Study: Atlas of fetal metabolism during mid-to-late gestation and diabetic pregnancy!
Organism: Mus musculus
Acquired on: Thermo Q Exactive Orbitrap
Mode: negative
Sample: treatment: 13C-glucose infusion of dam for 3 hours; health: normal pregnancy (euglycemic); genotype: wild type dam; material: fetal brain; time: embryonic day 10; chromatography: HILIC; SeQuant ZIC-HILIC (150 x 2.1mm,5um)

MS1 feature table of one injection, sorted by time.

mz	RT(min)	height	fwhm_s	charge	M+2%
258.0378	8.63	1.4e5	22	-	-
817.1089	8.63	1.4e5	16	1	-
182.9907	8.63	9.7e4	104	-	-
613.1376	8.63	9.6e4	19	1	24
429.0316	8.63	9.1e4	23	1	-
288.0053	8.63	8.9e4	25	-	-
209.9454	8.63	8.1e4	19	-	-
637.0566	8.63	8.0e4	19	-	-
171.0400	8.63	6.6e4	23	-	-
431.0376	8.63	5.8e4	26	-	-
305.0412	8.63	5.3e4	16	-	-
265.9856	8.63	5.3e4	22	-	-
839.0904	8.63	4.4e4	16	1	-
400.0553	8.63	3.1e4	16	-	-
616.1475	8.63	2.7e4	16	-	-
466.0006	8.63	2.6e4	16	-	-
131.0247	8.63	2.5e4	25	-	-
176.0273	8.63	2.3e4	19	-	-
250.0078	8.63	2.2e4	19	-	-
247.9746	8.63	1.9e4	16	-	-
339.0563	8.63	1.5e4	16	-	-
149.0353	8.69	2.0e5	19	1	-
243.0268	8.69	1.9e5	19	-	-
115.0490	8.69	1.5e5	26	-	-
163.0235	8.69	1.2e5	29	-	-
171.9995	8.69	1.2e5	23	-	-
273.0376	8.69	1.2e5	23	1	23
253.0494	8.69	6.8e4	22	-	-
120.0280	8.69	6.6e4	19	-	-
628.0557	8.69	5.6e4	22	-	-
272.0025	8.69	3.4e4	22	-	-
105.0178	8.69	3.2e4	69	-	-
189.0505	8.69	3.1e4	19	-	-
391.9798	8.69	1.9e4	22	-	-
205.1589	8.69	1.3e4	38	-	-
112.0502	8.74	2.2e5	72	-	-
193.0270	8.74	1.3e5	22	-	-
562.0818	8.74	9.8e4	13	-	-
182.9740	8.74	2.8e4	19	-	-
246.9674	8.74	2.6e4	13	-	-
157.0129	8.74	2.1e4	26	-	-
161.9925	8.79	1.5e5	13	-	-
149.0262	8.79	1.4e5	10	-	-
398.1294	8.79	1.4e5	19	-	-
239.0335	8.79	1.1e5	13	-	-
233.0771	8.79	1.0e5	19	-	-
172.9568	8.79	9.0e4	38	-	-
177.0394	8.79	8.0e4	22	-	-
260.0882	8.79	7.9e4	16	-	-
219.9771	8.79	7.9e4	23	-	-
139.9661	8.79	6.8e4	19	-	-
351.0989	8.79	6.4e4	13	-	-
172.0238	8.79	5.3e4	32	-	-
120.0189	8.79	5.0e4	19	-	-
194.9046	8.79	4.8e4	22	-	-
160.0237	8.79	4.6e4	23	-	-
116.9271	8.79	3.4e4	19	-	-
103.0297	8.85	2.4e5	16	-	-
193.0342	8.85	2.3e5	19	-	-
308.0042	8.85	1.2e5	13	-	-
104.0330	8.85	8.0e4	16	-	-
219.0613	8.85	4.8e4	13	-	-
167.0086	8.85	4.1e4	16	-	-
123.0186	8.85	3.3e4	19	-	-
167.9960	8.85	2.4e4	13	-	-
448.1120	8.85	2.2e4	13	-	-
141.0076	8.85	2.2e4	16	-	-
335.9647	8.90	2.5e5	13	-	-
242.9904	8.90	2.2e5	10	-	-
405.9811	8.90	1.2e5	10	-	-
182.9335	8.90	8.1e4	36	-	-
229.0109	8.90	8.1e4	23	-	-
266.0875	8.90	7.1e4	23	-	-
140.0279	8.90	5.7e4	23	-	-
274.1403	8.90	5.4e4	13	-	-
139.9910	8.90	5.1e4	13	-	-
404.0522	8.90	5.0e4	50	-	-
210.0064	8.90	2.3e4	26	-	-
629.8948	8.96	1.9e5	10	-	-
727.8718	8.96	1.3e5	13	-	-
194.9633	8.96	9.6e4	23	-	-
825.8475	8.96	7.6e4	13	-	-
194.9956	8.96	7.5e4	27	-	-
184.9881	8.96	3.2e4	95	-	-
102.0627	8.96	2.4e4	287	-	-
139.0056	8.96	2.2e4	129	-	-
333.0584	9.01	2.0e5	23	-	-
176.8720	9.01	1.8e5	16	-	-
135.9436	9.01	1.5e5	40	-	-
118.9501	9.01	1.5e5	98	-	-
97.9723	9.01	1.3e5	23	-	-
182.8985	9.01	1.3e5	96	-	-
78.9389	9.01	1.3e5	23	-	-
133.0506	9.01	1.2e5	61	-	-
182.0084	9.01	1.0e5	36	-	-
136.9482	9.01	8.8e4	37	-	-
182.9550	9.01	8.1e4	127	-	-
138.0182	9.01	7.7e4	36	-	-
322.0439	9.01	7.6e4	23	-	-
152.9257	9.01	7.1e4	101	-	-
292.9008	9.01	6.9e4	20	-	-
220.8829	9.01	6.1e4	27	-	-
137.9391	9.01	5.9e4	40	-	-
280.0350	9.01	5.3e4	30	-	-
390.6928	9.01	4.6e4	20	-	-
184.8932	9.01	3.7e4	141	-	-
252.0384	9.01	3.6e4	27	-	-
475.9881	9.01	2.4e4	30	-	-
684.8294	9.06	2.6e5	20	-	-
277.0325	9.06	2.2e5	13	-	-
178.9389	9.06	2.1e5	20	-	-
496.8616	9.06	1.7e5	27	-	-
140.9160	9.06	1.6e5	20	-	-
782.8063	9.06	1.6e5	20	-	-
308.0568	9.06	1.5e5	95	-	-
78.9653	9.06	1.0e5	20	-	-
791.3193	9.06	7.9e4	16	-	-
880.7831	9.06	7.5e4	20	-	-
73.2307	9.06	7.1e4	20	-	-
78.9504	9.06	7.0e4	20	-	-
198.9168	9.06	6.7e4	88	-	-
490.8800	9.06	6.1e4	20	-	-
889.2957	9.06	5.6e4	13	-	-
238.8934	9.06	5.3e4	16	-	-
180.9509	9.06	5.2e4	91	-	-
904.7283	9.06	4.4e4	24	-	-
232.8926	9.06	3.7e4	119	-	-
79.9649	9.06	3.6e4	16	-	-
489.9920	9.06	3.2e4	16	-	-
93.0163	9.06	2.7e4	478	-	-
78.9483	9.06	2.5e4	16	-	-
94.9547	9.06	2.5e4	116	-	-
978.7583	9.06	2.4e4	13	-	-
237.1336	9.06	2.2e4	13	-	-
96.9552	9.12	2.4e5	23	-	-
293.0541	9.12	2.4e5	16	-	-
96.9723	9.12	2.3e5	30	1	-
96.9810	9.12	2.0e5	23	-	-
182.9957	9.12	1.8e5	20	-	-
133.0067	9.12	1.7e5	20	-	-
176.9963	9.12	1.5e5	16	-	-
194.9583	9.12	1.5e5	20	-	-
96.9734	9.12	1.2e5	30	-	-
78.9760	9.12	1.1e5	20	-	-
194.9816	9.12	9.8e4	13	-	-
176.9430	9.12	9.7e4	20	-	-
398.8850	9.12	9.6e4	27	-	-
840.3076	9.12	8.5e4	16	-	-
742.3308	9.12	6.3e4	13	-	-
806.7515	9.12	6.2e4	24	-	-
122.9055	9.12	6.0e4	20	-	-
176.9412	9.12	5.4e4	23	-	-
495.8655	9.12	4.8e4	24	-	-
216.9150	9.12	4.8e4	37	-	-
318.8599	9.12	4.7e4	16	-	-
391.1019	9.12	4.4e4	20	-	-
328.9672	9.12	4.4e4	20	-	-
167.0008	9.12	4.2e4	20	-	-
185.0267	9.12	3.9e4	129	-	-
397.8885	9.12	3.5e4	20	-	-
93.0332	9.12	3.0e4	559	-	-
588.8571	9.12	2.5e4	13	-	-
135.0434	9.12	2.5e4	95	-	-
511.8459	9.12	2.4e4	24	-	-
249.1489	9.12	2.2e4	150	-	-
364.0647	9.12	2.0e4	20	-	-
194.8756	9.17	2.2e5	24	-	-
71.0124	9.17	2.0e5	13	-	-
96.9750	9.17	1.7e5	20	-	-
134.0572	9.17	1.2e5	17	-	-
133.0196	9.17	1.1e5	17	-	-
135.0609	9.17	1.1e5	17	-	-
132.9938	9.17	9.8e4	27	-	-
72.9916	9.17	4.5e4	27	-	-
732.7203	9.17	4.5e4	24	-	-
78.9494	9.17	4.0e4	20	-	-
902.7615	9.17	4.0e4	20	-	-
359.0051	9.17	3.8e4	24	-	-
708.7746	9.17	3.8e4	20	-	-
136.0649	9.17	3.1e4	14	-	-
158.0809	9.17	2.2e4	137	-	-
259.0218	9.23	2.5e5	27	-	-
275.0212	9.23	2.3e5	14	-	-
118.0123	9.23	1.4e5	17	-	-
238.9763	9.23	1.2e5	17	-	-
706.8123	9.23	1.1e5	30	-	-
276.0241	9.23	9.9e4	14	-	-
96.9833	9.23	8.5e4	20	-	-
804.7871	9.23	6.5e4	27	-	-
72.0157	9.23	4.6e4	20	-	-
203.0662	9.23	3.4e4	13	-	-
184.9308	9.23	3.2e4	53	-	-
336.9530	9.23	2.2e4	14	-	-
96.9594	9.29	2.3e5	31	-	-
132.9974	9.29	2.2e5	17	-	-
608.8360	9.29	1.9e5	30	-	-
367.9535	9.29	1.7e5	20	-	-
265.0421	9.29	1.4e5	27	-	-
356.9985	9.29	1.3e5	27	-	-
480.9807	9.29	1.2e5	20	1	-
200.9851	9.29	1.1e5	24	-	-
262.0320	9.29	1.0e5	27	-	-
261.0286	9.29	8.4e4	27	-	-
632.7798	9.29	8.1e4	24	-	-
260.0251	9.29	7.9e4	24	-	-
601.9866	9.29	6.5e4	34	-	-
624.7995	9.29	6.4e4	34	-	-
360.0084	9.29	5.2e4	20	-	-
263.0355	9.29	4.6e4	14	-	-
406.0330	9.29	4.5e4	78	-	-
652.7542	9.29	4.2e4	27	-	-
454.9750	9.29	4.0e4	30	-	-
512.8610	9.29	3.0e4	24	-	-
828.7331	9.29	2.7e4	20	-	-
414.8849	9.29	2.2e4	30	-	-
160.0238	9.29	2.1e4	85	-	-
96.9930	9.35	2.5e5	17	-	-
190.9505	9.35	9.6e4	17	-	-
534.8031	9.35	9.3e4	27	-	-
182.9347	9.35	8.5e4	27	-	-
412.8686	9.35	8.3e4	44	-	-
338.9880	9.35	7.9e4	14	-	-
303.0115	9.35	7.0e4	21	-	-
504.0099	9.35	6.3e4	40	-	-
387.0090	9.35	5.5e4	21	-	-
288.9280	9.35	5.1e4	21	-	-
306.0217	9.35	4.6e4	14	-	-
292.0424	9.35	4.4e4	17	-	-
296.0075	9.35	4.3e4	78	-	-
293.0463	9.35	4.1e4	17	-	-
728.7932	9.35	3.8e4	21	-	-
374.9464	9.35	3.8e4	17	-	-
291.0391	9.35	3.7e4	14	-	-
730.7558	9.35	3.5e4	20	-	-
390.0191	9.35	2.8e4	14	-	-
276.9698	9.35	2.6e4	21	-	-
722.7780	9.35	2.6e4	27	-	-
178.8832	9.35	2.3e4	20	-	-
193.1069	9.35	2.0e4	419	-	-
113.0230	9.35	1.8e4	198	-	-
402.9675	9.40	1.6e5	17	-	-
189.0505	9.40	1.4e5	21	-	-
432.8554	9.40	1.2e5	27	-	-
289.0326	9.40	1.2e5	21	-	-
349.0209	9.40	9.6e4	17	-	-
532.8416	9.40	6.0e4	17	-	-
312.9769	9.40	5.3e4	17	-	-
198.0034	9.40	5.3e4	21	-	-
135.0372	9.40	5.1e4	24	-	-
630.8174	9.40	4.5e4	17	-	-
535.0353	9.40	4.1e4	17	-	-
428.8554	9.40	3.5e4	27	-	-
458.8519	9.40	2.8e4	24	-	-
182.9455	9.40	2.7e4	155	-	-
526.8225	9.40	2.6e4	14	-	-
474.8112	9.40	2.2e4	24	-	-
272.9470	9.40	2.2e4	14	-	-
423.0214	9.46	2.5e5	17	-	-
196.8937	9.46	1.6e5	31	-	-
380.0218	9.46	1.5e5	17	-	-
411.9947	9.46	8.9e4	20	-	-
422.0251	9.46	5.6e4	17	-	-
454.8374	9.46	5.6e4	20	-	-
207.0466	9.46	5.0e4	17	-	-
434.8631	9.46	5.0e4	23	-	-
206.9343	9.46	4.9e4	27	-	-
258.9773	9.46	4.0e4	20	-	-
207.0914	9.46	4.0e4	23	-	-
493.9989	9.46	3.9e4	17	-	-
410.9533	9.46	3.9e4	17	-	-
283.0230	9.46	3.6e4	17	-	-
242.0334	9.46	3.1e4	20	-	-
356.9539	9.46	3.1e4	13	-	-
182.9740	9.46	3.0e4	123	-	-
207.0224	9.46	2.9e4	20	-	-
330.8699	9.46	2.9e4	24	-	-
330.8786	9.46	2.8e4	50	-	-
197.8939	9.46	2.3e4	27	-	-
415.0356	9.52	2.4e5	20	1	-
574.0763	9.52	1.0e5	20	1	-
352.8894	9.52	8.9e4	44	-	-
289.1148	9.52	8.9e4	17	-	-
361.0073	9.52	8.5e4	17	-	-
304.9815	9.52	7.8e4	27	-	-
282.0196	9.52	7.5e4	20	2	-
426.9128	9.52	7.4e4	27	-	-
135.0110	9.52	6.6e4	17	-	-
576.0829	9.52	6.2e4	17	-	-
135.0460	9.52	6.0e4	20	-	-
285.0296	9.52	5.0e4	17	-	-
663.0235	9.52	3.7e4	13	-	-
326.9727	9.52	3.5e4	24	-	-
184.0004	9.52	3.4e4	17	-	-
283.5247	9.52	2.7e4	20	-	-
484.9887	9.52	2.4e4	13	-	-
185.1537	9.52	1.5e4	415	-	-
124.0060	9.57	2.4e5	20	-	-
183.0034	9.57	2.3e5	20	-	-
139.0135	9.57	2.1e5	24	-	-
152.0009	9.57	1.3e5	20	-	-
181.0132	9.57	9.2e4	23	-	-
701.9410	9.57	9.0e4	20	-	-
293.9685	9.57	8.6e4	20	-	-
391.0260	9.57	8.1e4	20	-	-
328.9363	9.57	6.3e4	30	-	-
280.9810	9.57	5.0e4	20	-	-
425.0797	9.57	3.3e4	13	-	-
298.0455	9.57	3.1e4	20	-	-
197.0193	9.57	2.4e4	24	-	-
228.9958	9.57	1.4e4	27	-	-
625.9327	9.63	1.5e5	27	1	18
346.9469	9.63	1.2e5	30	-	-
723.9109	9.63	1.1e5	27	1	19
530.9665	9.63	9.8e4	27	1	-
532.9734	9.63	7.4e4	23	1	-
252.4900	9.63	6.3e4	24	-	-
264.4733	9.63	6.0e4	20	-	-
500.9707	9.63	5.8e4	20	-	-
406.0041	9.63	5.4e4	17	-	-
516.9715	9.63	5.2e4	13	-	-
264.9805	9.63	5.1e4	20	-	-
390.9539	9.63	4.6e4	27	-	-
319.0427	9.63	4.5e4	30	-	-
408.0108	9.63	4.3e4	17	-	-
265.9835	9.63	4.1e4	20	-	-
821.8908	9.63	4.0e4	20	-	-
364.9573	9.63	3.9e4	31	-	-
407.0078	9.63	3.7e4	17	-	-
606.9735	9.63	3.4e4	17	-	-
201.9804	9.63	3.4e4	17	-	-
178.9021	9.63	3.4e4	58	-	-
565.9592	9.63	3.2e4	13	-	-
265.4817	9.63	3.1e4	20	-	-
641.9116	9.63	2.7e4	27	-	-
608.9808	9.63	2.2e4	17	-	-
95.0236	9.63	2.0e4	17	-	-
739.8897	9.63	1.9e4	20	-	-
312.4632	9.63	1.9e4	23	-	-
460.0261	9.63	1.8e4	13	-	-
362.0500	9.68	1.3e5	17	1	17
274.0157	9.68	8.5e4	17	-	-
134.9866	9.68	6.9e4	37	-	-
370.9890	9.68	5.7e4	17	-	-
241.0111	9.68	4.0e4	20	-	-
570.9622	9.68	3.5e4	23	-	-
276.9802	9.68	3.3e4	20	-	-
543.9334	9.68	3.3e4	20	-	-
284.9776	9.68	3.1e4	20	-	-
371.9926	9.68	3.0e4	14	-	-
545.9664	9.68	2.8e4	23	-	-
308.9775	9.68	2.6e4	17	-	-
429.0310	9.68	2.5e4	20	-	-
431.0381	9.68	2.4e4	13	-	-
645.9203	9.68	2.4e4	23	-	-
576.9481	9.68	1.9e4	14	-	-
417.0197	9.68	1.7e4	17	-	-
648.9175	9.68	1.5e4	17	-	-
273.0125	9.74	1.9e5	17	-	-
178.0450	9.74	9.4e4	20	-	-
236.9019	9.74	8.0e4	58	-	-
135.0116	9.74	3.7e4	27	-	-
94.9915	9.74	3.4e4	30	-	-
332.9789	9.74	3.4e4	17	-	-
742.0672	9.74	3.4e4	21	-	-
135.0437	9.74	2.9e4	51	-	-
745.8924	9.74	2.8e4	34	-	-
135.0391	9.74	2.8e4	34	-	-
549.9371	9.74	2.6e4	34	-	-
184.9514	9.74	2.3e4	171	-	-
628.9409	9.74	1.9e4	17	-	-
241.0588	9.80	2.3e5	31	1	-
262.0320	9.80	2.0e5	21	-	-
260.0253	9.80	1.9e5	21	-	-
356.9986	9.80	1.9e5	21	1	28
261.0286	9.80	1.6e5	21	-	-
363.0188	9.80	9.0e4	21	-	-
198.9873	9.80	8.5e4	24	-	-
360.0086	9.80	6.9e4	17	-	-
263.0352	9.80	6.2e4	21	-	-
393.0068	9.80	5.9e4	17	-	-
264.0387	9.80	5.6e4	17	-	-
232.9787	9.80	4.2e4	54	-	-
394.8452	9.80	3.9e4	48	-	-
396.0162	9.80	3.3e4	17	-	-
154.9972	9.80	2.4e4	21	-	-
230.9959	9.80	2.3e4	14	-	-
256.9091	9.80	1.9e4	51	-	-
310.9876	9.80	1.9e4	24	-	-
388.9649	9.80	1.6e4	24	-	-
378.9802	9.80	1.6e4	17	-	-
278.2483	9.80	1.2e4	58	-	-
647.9140	9.86	3.7e4	34	-	-
339.0356	9.86	3.2e4	31	-	-
349.0537	9.86	3.1e4	24	-	-
285.9720	9.86	2.4e4	21	-	-
262.9624	9.86	2.4e4	27	-	-
215.0553	9.86	2.3e4	34	-	-
155.0084	9.86	2.3e4	20	-	-
407.0520	9.86	2.3e4	14	-	-
342.9284	9.86	1.1e4	14	-	-
